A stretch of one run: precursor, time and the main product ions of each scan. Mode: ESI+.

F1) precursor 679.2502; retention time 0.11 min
365.1349, 999
337.1035, 519
366.1387, 177
338.1083, 93
367.1399, 29

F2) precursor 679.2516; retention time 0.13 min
365.1353, 999
337.1036, 503
366.1410, 195
338.1060, 104
367.1419, 33
391.0896, 21

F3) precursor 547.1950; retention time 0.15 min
337.1041, 999
338.1077, 204
233.0770, 107
339.1101, 25
234.0790, 20

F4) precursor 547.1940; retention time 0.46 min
337.1036, 999
338.1084, 212
233.0771, 109
339.1115, 26

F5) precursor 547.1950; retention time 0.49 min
337.1040, 999
338.1061, 209
233.0773, 150
339.1070, 38
234.0786, 25

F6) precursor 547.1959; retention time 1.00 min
337.1046, 999
338.1093, 213
233.0766, 144
339.1110, 21

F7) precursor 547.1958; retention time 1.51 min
337.1046, 999
338.1086, 187
233.0775, 137
339.1115, 26

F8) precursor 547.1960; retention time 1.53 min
337.1040, 999
338.1085, 204
233.0778, 132
339.1092, 26

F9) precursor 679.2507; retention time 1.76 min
365.1355, 999
337.1035, 500
366.1382, 200
338.1065, 109
367.1407, 29

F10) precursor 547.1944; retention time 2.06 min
337.1047, 999
338.1060, 262
233.0766, 151
234.0858, 27

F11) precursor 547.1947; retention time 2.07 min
337.1049, 999
338.1068, 274
233.0773, 159
339.1140, 27

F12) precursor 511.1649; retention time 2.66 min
233.0781, 999
301.0728, 737
234.0805, 172
302.0746, 106
235.0842, 54
149.0588, 33
285.0595, 32
353.0584, 31
371.0718, 31
303.0673, 29
215.0219, 28
279.0928, 28

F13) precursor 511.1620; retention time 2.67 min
233.0788, 999
301.0717, 649
234.0807, 115
302.0729, 80
371.0631, 69
235.0886, 54
337.1073, 51
149.0574, 48
249.0598, 39

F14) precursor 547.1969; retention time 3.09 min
337.1040, 999
338.1086, 226
233.0780, 135
339.1091, 24

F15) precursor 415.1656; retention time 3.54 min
245.0697, 999
263.0797, 995
227.0592, 322
149.0593, 118
209.0478, 93
415.1611, 81
246.0722, 77
189.0425, 77
264.0820, 73
281.0894, 42
247.0751, 41
171.0353, 41
228.0621, 35

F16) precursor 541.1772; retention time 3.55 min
263.0808, 999
245.0712, 742
541.1735, 457
227.0593, 201
389.0921, 149
337.1064, 120
371.0800, 96
264.0844, 95
246.0699, 86
419.1339, 84
149.0591, 82
267.0556, 77
281.0900, 68
285.0667, 66

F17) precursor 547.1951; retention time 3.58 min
337.1048, 999
338.1083, 192
233.0783, 167
339.1146, 26

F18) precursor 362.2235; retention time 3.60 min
163.0753, 999
105.0342, 994
164.0805, 177
106.0364, 99
133.0847, 98
215.0206, 96
89.0585, 72
165.0830, 57
285.0623, 52

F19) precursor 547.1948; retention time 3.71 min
337.1052, 999
338.1078, 227
233.0785, 144
234.0806, 25
339.1114, 24

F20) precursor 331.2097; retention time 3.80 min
149.0596, 999
331.2099, 403
105.0335, 280
150.0634, 77
106.0370, 34

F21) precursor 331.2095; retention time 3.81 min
149.0596, 999
105.0338, 262
331.2087, 226
150.0629, 87

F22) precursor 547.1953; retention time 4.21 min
337.1052, 999
338.1093, 182
233.0784, 116
339.1138, 27

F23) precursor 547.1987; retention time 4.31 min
337.1054, 999
338.1082, 132
233.0789, 125
215.0244, 28
105.0342, 25
339.1060, 20

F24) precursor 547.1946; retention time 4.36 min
337.1062, 999
338.1084, 233
233.0791, 151
339.1140, 26
105.0350, 25
215.0239, 21

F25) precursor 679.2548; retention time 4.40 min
365.1369, 999
337.1059, 514
366.1407, 219
338.1106, 108
367.1400, 32

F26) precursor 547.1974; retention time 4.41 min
337.1052, 999
338.1092, 192
233.0780, 161
339.1108, 41
149.0593, 22

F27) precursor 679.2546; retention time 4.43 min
365.1375, 999
337.1046, 483
366.1397, 223
338.1077, 83
367.1419, 24

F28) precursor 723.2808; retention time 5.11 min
409.1631, 999
410.1665, 257
337.1051, 132
409.0834, 33
411.1658, 28

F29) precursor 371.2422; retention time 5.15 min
371.2415, 999
329.1958, 128
149.0590, 46
215.0227, 26
197.0101, 20
105.0370, 20
247.9306, 16

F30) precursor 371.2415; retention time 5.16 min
371.2417, 999
329.1942, 106
149.0596, 29
215.0237, 27
330.1969, 18
197.0124, 12

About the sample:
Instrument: maXis
Sample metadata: run type: blank; method: C18 RP-UPLC maXis Impact positive mode
Accession: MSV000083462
